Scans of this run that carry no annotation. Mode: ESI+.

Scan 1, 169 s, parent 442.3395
442.340 / 96, 425.368 / 3, 425.314 / 100, 425.262 / 3, 425.188 / 38, 407.388 / 3, 407.352 / 4, 407.261 / 6, 393.339 / 7, 389.338 / 3, 357.391 / 3, 357.358 / 3, 357.300 / 32, 357.223 / 13, 357.190 / 23, 357.148 / 6, 353.349 / 5, 353.321 / 4, 353.286 / 4, 353.264 / 18, 353.155 / 4, 340.264 / 4, 339.289 / 21, 335.303 / 2, 327.291 / 5, 311.188 / 3, 292.990 / 2, 291.216 / 4, 265.253 / 17, 251.188 / 3, 247.243 / 8, 233.176 / 11, 175.133 / 21, 117.091 / 6, 88.114 / 3, 59.053 / 14

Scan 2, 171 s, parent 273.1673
273.165 / 100, 238.219 / 4, 235.209 / 4, 235.169 / 79, 235.148 / 2, 235.127 / 11, 179.107 / 25, 174.087 / 2, 137.131 / 3, 133.071 / 2, 95.093 / 3, 59.061 / 9

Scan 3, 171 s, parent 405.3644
374.323 / 2, 374.304 / 3, 374.287 / 3, 374.211 / 3, 358.371 / 25, 358.296 / 100, 357.307 / 7, 357.289 / 7, 357.160 / 2, 341.301 / 2, 341.094 / 6, 340.344 / 4, 339.288 / 10, 298.275 / 13, 292.988 / 3, 283.263 / 3, 273.167 / 8, 265.254 / 9, 247.240 / 4, 235.181 / 2, 212.240 / 4

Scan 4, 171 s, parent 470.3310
470.329 / 12, 453.347 / 3, 453.302 / 10, 405.335 / 15, 405.299 / 4, 405.225 / 6, 374.346 / 4, 374.282 / 5, 374.216 / 4, 358.365 / 24, 358.298 / 100, 357.324 / 3, 357.293 / 11, 341.304 / 3, 341.111 / 2, 341.086 / 4, 339.287 / 6, 316.286 / 3, 298.278 / 16, 273.172 / 9, 265.249 / 7, 247.239 / 4, 247.136 / 3, 235.169 / 6, 212.240 / 4, 203.132 / 2, 175.135 / 3, 113.059 / 3, 88.113 / 3, 87.044 / 4, 59.052 / 5

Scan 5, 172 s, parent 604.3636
604.364 / 14, 539.463 / 2, 539.388 / 20, 539.258 / 100, 483.192 / 15, 470.339 / 7, 358.370 / 4, 358.299 / 15, 325.277 / 2, 253.121 / 5, 231.077 / 10, 184.074 / 2, 175.015 / 7, 159.080 / 28, 131.088 / 2, 74.098 / 5

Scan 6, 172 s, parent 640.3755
640.366 / 53, 604.481 / 2, 604.441 / 10, 604.363 / 32, 604.293 / 3, 587.327 / 5, 539.454 / 2, 539.387 / 15, 539.339 / 2, 539.257 / 100, 531.262 / 3, 483.218 / 3, 483.190 / 9, 470.334 / 2, 470.317 / 2, 453.295 / 3, 441.323 / 3, 405.313 / 2, 405.216 / 3, 358.367 / 3, 358.293 / 10, 326.272 / 8, 325.277 / 5, 231.079 / 4, 175.014 / 4, 159.081 / 10, 102.127 / 12

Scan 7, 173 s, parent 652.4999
652.498 / 100, 640.376 / 27, 635.473 / 13, 635.288 / 4, 604.451 / 2, 604.361 / 7, 579.230 / 2, 539.408 / 2, 539.382 / 3, 539.255 / 21, 483.192 / 3, 309.278 / 63, 177.109 / 1, 133.087 / 2

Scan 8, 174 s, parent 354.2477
354.248 / 6, 337.228 / 15, 317.185 / 3, 317.112 / 9, 313.144 / 3, 309.225 / 3, 301.141 / 100, 292.992 / 3, 205.086 / 3, 203.124 / 2, 175.132 / 7, 149.022 / 12, 117.091 / 2, 87.044 / 5, 59.052 / 7

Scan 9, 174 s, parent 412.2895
395.266 / 7, 391.285 / 16, 384.333 / 11, 384.287 / 4, 367.295 / 3, 367.272 / 8, 337.214 / 4, 317.119 / 2, 301.142 / 17, 279.160 / 6, 203.124 / 2, 175.133 / 3, 167.034 / 13, 149.023 / 100, 59.064 / 3, 59.051 / 2

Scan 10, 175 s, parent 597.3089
597.310 / 100, 478.397 / 3, 478.374 / 2, 478.337 / 1, 455.154 / 2, 455.132 / 2, 443.323 / 1, 433.363 / 3, 433.311 / 3, 433.267 / 1, 433.153 / 12, 413.344 / 1, 413.322 / 5, 413.269 / 15, 412.305 / 1, 412.284 / 5, 396.264 / 1, 395.348 / 2, 395.273 / 3, 395.254 / 1, 391.288 / 5, 384.330 / 2, 377.092 / 2, 367.266 / 2, 301.151 / 1, 301.136 / 4, 149.024 / 1, 59.062 / 40

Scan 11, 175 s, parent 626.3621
626.362 / 56, 597.309 / 100, 478.404 / 2, 455.139 / 3, 433.154 / 8, 413.327 / 2, 413.292 / 2, 413.265 / 6, 395.263 / 2, 301.146 / 2, 88.113 / 21

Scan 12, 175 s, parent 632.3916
632.383 / 28, 626.474 / 2, 626.362 / 94, 626.245 / 2, 597.446 / 3, 597.425 / 2, 597.310 / 100, 478.380 / 2, 455.154 / 3, 455.127 / 2, 435.164 / 6, 433.160 / 8, 413.329 / 2, 413.271 / 7, 412.310 / 2, 391.326 / 2, 102.129 / 6, 88.113 / 4

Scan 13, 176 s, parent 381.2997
381.299 / 100, 371.380 / 22, 371.362 / 12, 371.316 / 25, 371.287 / 19, 371.230 / 27, 371.195 / 37, 354.337 / 6, 337.255 / 16, 337.222 / 44, 327.221 / 6, 327.188 / 14, 327.168 / 14, 327.084 / 76, 327.057 / 16, 312.311 / 6, 312.294 / 17, 310.227 / 22, 285.005 / 18, 279.096 / 7, 277.171 / 8, 261.261 / 5, 254.146 / 7, 253.255 / 7, 250.997 / 5, 225.160 / 11, 221.124 / 10, 185.140 / 6, 174.993 / 10, 169.042 / 6, 151.097 / 5, 149.022 / 5, 133.063 / 9, 103.133 / 21, 102.128 / 49, 59.064 / 6

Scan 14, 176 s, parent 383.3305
383.331 / 100, 381.347 / 3, 381.301 / 51, 381.243 / 13, 381.178 / 3, 371.369 / 15, 371.330 / 4, 371.305 / 3, 371.272 / 3, 371.235 / 5, 371.212 / 5, 371.195 / 3, 365.368 / 3, 354.355 / 5, 337.308 / 3, 337.292 / 3, 337.268 / 6, 337.225 / 3, 337.203 / 12, 327.309 / 7, 327.166 / 6, 327.080 / 28, 312.302 / 9, 311.290 / 3, 301.140 / 48, 294.199 / 4, 279.089 / 6, 252.046 / 3, 251.048 / 6, 251.007 / 4, 225.162 / 3, 221.117 / 3, 203.102 / 4, 157.101 / 4, 123.114 / 3, 59.064 / 8

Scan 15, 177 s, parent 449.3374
449.333 / 7, 383.330 / 100, 383.288 / 4, 383.261 / 2, 383.242 / 5, 381.329 / 3, 381.295 / 22, 381.268 / 6, 381.228 / 10, 371.374 / 5, 371.294 / 3, 371.251 / 2, 371.204 / 5, 365.363 / 5, 345.317 / 2, 337.249 / 5, 337.211 / 8, 327.277 / 4, 327.081 / 18, 323.165 / 2, 312.302 / 2, 310.233 / 2, 301.141 / 41, 285.008 / 3, 279.092 / 2, 157.095 / 3, 142.080 / 2, 59.063 / 47

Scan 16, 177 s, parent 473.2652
473.260 / 28, 449.378 / 11, 449.359 / 11, 449.331 / 24, 449.285 / 6, 383.331 / 100, 383.256 / 10, 383.218 / 3, 383.199 / 10, 381.364 / 2, 381.331 / 5, 381.309 / 15, 381.284 / 8, 381.238 / 5, 381.211 / 4, 371.369 / 9, 371.313 / 2, 371.218 / 3, 371.192 / 6, 365.315 / 5, 363.339 / 4, 351.295 / 5, 337.233 / 6, 337.212 / 5, 327.084 / 8, 327.070 / 10, 325.284 / 5, 313.264 / 2, 301.142 / 48, 252.046 / 3, 247.249 / 3, 225.160 / 2, 135.087 / 3, 88.113 / 8, 59.063 / 44

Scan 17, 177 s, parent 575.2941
575.298 / 3, 569.426 / 2, 569.400 / 4, 569.378 / 2, 569.228 / 71, 554.470 / 4, 554.259 / 100, 473.260 / 3, 433.155 / 16, 383.328 / 5, 377.100 / 2, 377.084 / 2, 371.103 / 13, 355.068 / 9, 335.182 / 2, 299.067 / 3, 285.009 / 3, 280.162 / 5, 279.156 / 4, 223.061 / 3, 205.084 / 2, 149.022 / 3

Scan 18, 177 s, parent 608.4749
608.472 / 92, 591.449 / 16, 575.362 / 2, 575.334 / 4, 575.299 / 6, 575.099 / 4, 569.478 / 3, 569.429 / 3, 569.399 / 6, 569.232 / 69, 554.488 / 3, 554.447 / 3, 554.259 / 100, 554.181 / 5, 537.439 / 2, 473.361 / 2, 449.325 / 3, 433.152 / 35, 420.189 / 5, 383.329 / 5, 377.091 / 8, 373.082 / 2, 371.103 / 13, 355.070 / 8, 335.175 / 4, 321.031 / 3, 309.280 / 62, 299.065 / 3, 280.163 / 9, 279.158 / 9, 206.088 / 4, 205.087 / 4, 150.026 / 3, 149.023 / 6, 133.087 / 3

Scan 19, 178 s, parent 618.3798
618.378 / 100, 608.471 / 67, 591.445 / 16, 575.365 / 2, 575.295 / 2, 575.101 / 2, 569.403 / 3, 569.231 / 34, 554.442 / 1, 554.261 / 51, 554.187 / 1, 537.424 / 1, 531.270 / 4, 473.265 / 2, 455.351 / 2, 433.156 / 15, 411.308 / 1, 383.334 / 2, 377.096 / 3, 371.102 / 6, 355.071 / 4, 335.175 / 1, 309.280 / 58, 280.160 / 3, 279.160 / 3, 205.084 / 2, 119.086 / 2, 88.113 / 63

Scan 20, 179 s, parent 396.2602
396.260 / 30, 380.326 / 7, 380.306 / 8, 380.278 / 13, 380.250 / 24, 380.215 / 5, 366.367 / 5, 366.329 / 10, 366.264 / 67, 366.212 / 11, 363.314 / 14, 348.295 / 5, 335.275 / 5, 335.242 / 8, 335.173 / 6, 335.123 / 40, 284.337 / 3, 284.294 / 100, 282.165 / 5, 279.103 / 6, 279.086 / 6, 261.175 / 4, 251.052 / 21, 217.150 / 4, 205.094 / 3, 195.118 / 12, 173.076 / 3, 149.127 / 3, 149.020 / 19, 133.090 / 10, 117.096 / 3, 102.129 / 3, 101.060 / 20, 88.113 / 4, 87.042 / 6, 59.050 / 3

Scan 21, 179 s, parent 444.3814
444.386 / 41, 427.398 / 4, 427.380 / 12, 427.264 / 9, 424.376 / 4, 424.352 / 11, 424.327 / 15, 424.310 / 5, 424.271 / 33, 407.353 / 4, 407.327 / 4, 400.378 / 22, 400.330 / 18, 400.242 / 5, 396.280 / 4, 396.257 / 12, 396.238 / 5, 383.328 / 4, 380.263 / 16, 369.313 / 5, 366.270 / 8, 366.249 / 10, 366.213 / 4, 365.299 / 5, 347.332 / 8, 341.238 / 4, 341.222 / 9, 335.114 / 4, 333.286 / 5, 311.303 / 6, 284.293 / 40, 266.169 / 7, 251.049 / 5, 239.148 / 11, 195.116 / 4, 59.063 / 100

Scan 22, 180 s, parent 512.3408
495.414 / 5, 495.384 / 9, 444.435 / 6, 444.383 / 100, 427.335 / 6, 424.369 / 15, 424.330 / 21, 424.293 / 15, 407.334 / 10, 400.372 / 8, 400.332 / 6, 400.238 / 7, 396.288 / 6, 396.261 / 18, 396.217 / 6, 395.342 / 9, 383.354 / 9, 383.321 / 9, 380.276 / 9, 380.257 / 14, 369.300 / 5, 366.256 / 10, 365.337 / 9, 347.322 / 7, 341.241 / 8, 335.129 / 9, 333.285 / 11, 327.208 / 27, 311.301 / 10, 311.289 / 5, 293.206 / 6, 284.295 / 31, 239.147 / 16, 133.082 / 9, 88.110 / 6, 59.061 / 9

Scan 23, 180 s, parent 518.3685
518.371 / 19, 512.420 / 40, 512.374 / 6, 512.350 / 26, 501.357 / 11, 495.386 / 9, 444.381 / 51, 441.321 / 27, 427.384 / 10, 427.332 / 6, 424.388 / 7, 424.359 / 8, 424.289 / 14, 424.263 / 6, 407.341 / 9, 400.324 / 9, 400.241 / 13, 396.267 / 6, 396.251 / 11, 383.356 / 11, 383.330 / 7, 383.265 / 8, 381.295 / 70, 380.274 / 8, 380.254 / 8, 366.262 / 18, 349.294 / 8, 327.204 / 31, 284.290 / 19, 265.251 / 7, 239.149 / 8, 203.123 / 6, 177.112 / 10, 159.064 / 100, 135.111 / 6, 133.086 / 8

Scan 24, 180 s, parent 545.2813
545.282 / 35, 518.373 / 13, 518.306 / 3, 512.422 / 7, 512.336 / 4, 444.398 / 3, 444.372 / 6, 441.337 / 3, 441.320 / 2, 435.168 / 100, 424.364 / 2, 424.293 / 2, 400.365 / 2, 396.257 / 3, 383.308 / 3, 381.299 / 24, 379.106 / 8, 366.264 / 2, 327.204 / 3, 284.296 / 3, 229.001 / 37, 183.041 / 21, 165.029 / 6, 159.065 / 19

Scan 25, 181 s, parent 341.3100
283.289 / 4, 283.263 / 19, 283.149 / 8, 283.118 / 5, 266.228 / 4, 266.176 / 40, 266.102 / 4, 265.259 / 7, 265.251 / 23, 249.171 / 5, 248.130 / 5, 247.248 / 9, 247.240 / 6, 247.233 / 8, 231.155 / 8, 209.188 / 3, 199.203 / 3, 195.178 / 6, 191.188 / 3, 182.081 / 3, 181.159 / 3, 177.166 / 8, 167.085 / 7, 165.071 / 6, 163.145 / 8, 159.011 / 4, 157.117 / 3, 153.124 / 7, 152.065 / 3, 149.132 / 11, 140.067 / 3, 139.124 / 4, 139.109 / 4, 135.119 / 9, 85.069 / 5, 59.063 / 100

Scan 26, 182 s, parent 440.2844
423.383 / 21, 423.286 / 20, 408.385 / 17, 408.303 / 100, 406.307 / 19, 405.285 / 17, 391.341 / 49, 382.338 / 14, 382.316 / 17, 382.292 / 90, 382.258 / 24, 382.236 / 56, 370.367 / 83, 370.287 / 19, 353.304 / 18, 347.242 / 21, 341.315 / 29, 341.094 / 23, 311.291 / 69, 283.212 / 22, 279.156 / 26, 266.173 / 43, 265.252 / 23, 251.046 / 19, 250.176 / 83, 236.159 / 68, 231.159 / 34, 203.134 / 15, 195.123 / 60, 173.117 / 15, 167.034 / 22, 159.101 / 14, 149.024 / 77, 115.072 / 21, 87.046 / 27, 59.053 / 27

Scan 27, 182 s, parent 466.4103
466.412 / 100, 449.389 / 64, 449.365 / 35, 440.340 / 71, 440.321 / 91, 440.284 / 90, 440.254 / 26, 431.339 / 22, 423.374 / 33, 408.380 / 24, 408.334 / 30, 408.305 / 43, 408.275 / 39, 406.301 / 32, 391.344 / 60, 391.299 / 21, 387.363 / 24, 382.304 / 41, 382.286 / 35, 382.259 / 39, 370.378 / 33, 370.358 / 56, 347.242 / 59, 341.168 / 32, 341.097 / 26, 311.297 / 92, 283.263 / 21, 266.179 / 56, 265.258 / 23, 250.176 / 55, 239.151 / 30, 236.162 / 51, 231.158 / 23, 195.122 / 89, 149.024 / 67, 133.086 / 66

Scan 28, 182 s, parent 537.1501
466.447 / 12, 466.420 / 31, 466.401 / 47, 466.371 / 12, 466.327 / 32, 449.383 / 59, 440.333 / 55, 440.300 / 100, 423.398 / 15, 423.374 / 25, 423.257 / 16, 408.372 / 40, 408.317 / 47, 408.278 / 20, 405.360 / 27, 391.349 / 28, 391.309 / 17, 382.311 / 21, 382.285 / 78, 382.240 / 22, 370.361 / 28, 370.325 / 14, 365.251 / 12, 362.293 / 13, 341.302 / 16, 341.092 / 13, 311.285 / 20, 266.174 / 16, 251.043 / 13, 250.174 / 39, 239.156 / 28, 239.147 / 13, 236.156 / 29, 231.158 / 19, 195.124 / 30, 149.024 / 20

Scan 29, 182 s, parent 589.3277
589.325 / 74, 564.447 / 11, 553.255 / 100, 547.416 / 3, 419.179 / 4, 309.281 / 17, 59.063 / 51

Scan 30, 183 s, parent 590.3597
573.325 / 15, 564.451 / 6, 564.426 / 3, 564.354 / 2, 553.254 / 100, 547.421 / 4, 531.288 / 3, 466.402 / 2, 449.386 / 2, 419.174 / 4, 309.282 / 15, 161.131 / 11, 119.085 / 5, 60.065 / 3, 59.063 / 28

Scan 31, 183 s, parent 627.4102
627.415 / 26, 590.439 / 4, 590.332 / 63, 589.466 / 2, 589.322 / 100, 573.322 / 21, 564.451 / 3, 553.254 / 80, 531.271 / 7, 449.383 / 2, 411.182 / 2, 397.201 / 3, 309.280 / 10, 219.174 / 45, 161.132 / 10

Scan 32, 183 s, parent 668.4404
668.445 / 18, 651.379 / 5, 627.521 / 4, 627.486 / 4, 627.414 / 39, 627.347 / 3, 610.377 / 4, 590.420 / 8, 590.328 / 56, 589.435 / 4, 589.328 / 100, 573.325 / 24, 564.459 / 9, 553.254 / 73, 531.267 / 5, 449.360 / 3, 419.184 / 2, 408.284 / 2, 397.196 / 2, 309.279 / 8, 305.182 / 2, 301.135 / 3, 219.174 / 82, 161.131 / 4, 59.062 / 12

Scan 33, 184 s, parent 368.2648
362.328 / 9, 351.237 / 6, 345.301 / 60, 327.290 / 100, 271.264 / 6, 253.253 / 20, 101.061 / 3, 88.112 / 3

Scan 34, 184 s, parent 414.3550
397.333 / 3, 368.286 / 100, 362.330 / 3, 351.239 / 4, 347.292 / 4, 345.301 / 12, 327.290 / 20, 275.258 / 10, 253.255 / 3

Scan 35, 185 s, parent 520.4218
520.419 / 28, 503.407 / 5, 503.384 / 9, 476.380 / 6, 414.435 / 12, 414.343 / 5, 414.320 / 9, 414.270 / 46, 397.361 / 4, 397.330 / 8, 397.290 / 4, 383.311 / 3, 368.285 / 100, 351.230 / 4, 347.294 / 13, 345.298 / 13, 327.292 / 20, 309.278 / 63, 302.145 / 3, 275.260 / 20, 253.254 / 2, 242.282 / 2, 159.065 / 3

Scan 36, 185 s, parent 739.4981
739.503 / 100, 573.473 / 4, 573.447 / 4, 573.423 / 10, 573.319 / 25, 556.335 / 1, 556.306 / 1, 521.340 / 3, 520.415 / 14, 520.368 / 5, 520.338 / 2, 520.318 / 1, 520.287 / 2, 503.392 / 6, 476.401 / 2, 476.365 / 1, 439.241 / 2, 426.339 / 4, 414.439 / 3, 414.343 / 4, 414.315 / 2, 414.265 / 8, 397.306 / 1, 383.310 / 2, 368.287 / 16, 347.298 / 2, 345.298 / 1, 327.295 / 2, 309.279 / 26, 301.137 / 1, 295.107 / 1, 275.255 / 3, 263.133 / 3, 219.170 / 3, 170.060 / 1, 161.132 / 11

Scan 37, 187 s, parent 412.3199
402.357 / 57, 402.237 / 2, 395.350 / 2, 395.262 / 19, 395.167 / 2, 385.331 / 3, 377.345 / 6, 367.281 / 100, 352.307 / 2, 275.257 / 13, 269.244 / 6, 244.261 / 5, 175.133 / 4, 174.151 / 5, 156.136 / 3, 59.061 / 4

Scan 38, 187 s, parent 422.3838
422.380 / 15, 412.450 / 100, 412.384 / 3, 412.358 / 4, 412.342 / 3, 412.296 / 43, 412.253 / 6, 405.355 / 24, 402.400 / 5, 402.354 / 34, 402.216 / 3, 395.352 / 7, 395.299 / 2, 395.268 / 32, 385.314 / 6, 377.369 / 2, 377.353 / 2, 377.338 / 5, 376.300 / 3, 367.281 / 64, 352.309 / 4, 330.249 / 4, 275.259 / 23, 269.246 / 3, 244.261 / 5, 223.157 / 3, 195.123 / 6, 175.131 / 2, 174.148 / 2, 149.026 / 2, 133.088 / 4

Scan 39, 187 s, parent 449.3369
449.337 / 42, 422.384 / 15, 422.355 / 4, 422.326 / 10, 422.277 / 4, 422.245 / 4, 422.184 / 4, 412.452 / 45, 412.290 / 17, 412.259 / 3, 407.264 / 5, 405.358 / 20, 402.356 / 24, 395.358 / 4, 395.272 / 3, 395.255 / 7, 389.263 / 18, 387.318 / 3, 377.340 / 5, 367.280 / 100, 361.281 / 3, 330.239 / 2, 315.223 / 4, 275.256 / 7, 244.268 / 2, 195.120 / 3, 104.993 / 4, 59.062 / 44

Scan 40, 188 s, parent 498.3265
498.331 / 45, 481.416 / 3, 481.327 / 3, 463.375 / 2, 449.342 / 57, 449.285 / 22, 449.227 / 3, 449.197 / 3, 422.383 / 10, 422.330 / 5, 422.282 / 4, 422.240 / 2, 412.453 / 29, 412.287 / 9, 407.284 / 2, 407.263 / 5, 405.361 / 16, 402.362 / 12, 395.361 / 5, 395.286 / 2, 395.267 / 9, 389.267 / 15, 385.334 / 3, 377.331 / 3, 367.281 / 100, 361.279 / 3, 341.231 / 2, 315.228 / 6, 275.263 / 5, 195.123 / 2, 175.132 / 3, 154.121 / 3, 59.061 / 3

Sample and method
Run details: method: QTOF positive mode; run type: pooled QC
Dataset: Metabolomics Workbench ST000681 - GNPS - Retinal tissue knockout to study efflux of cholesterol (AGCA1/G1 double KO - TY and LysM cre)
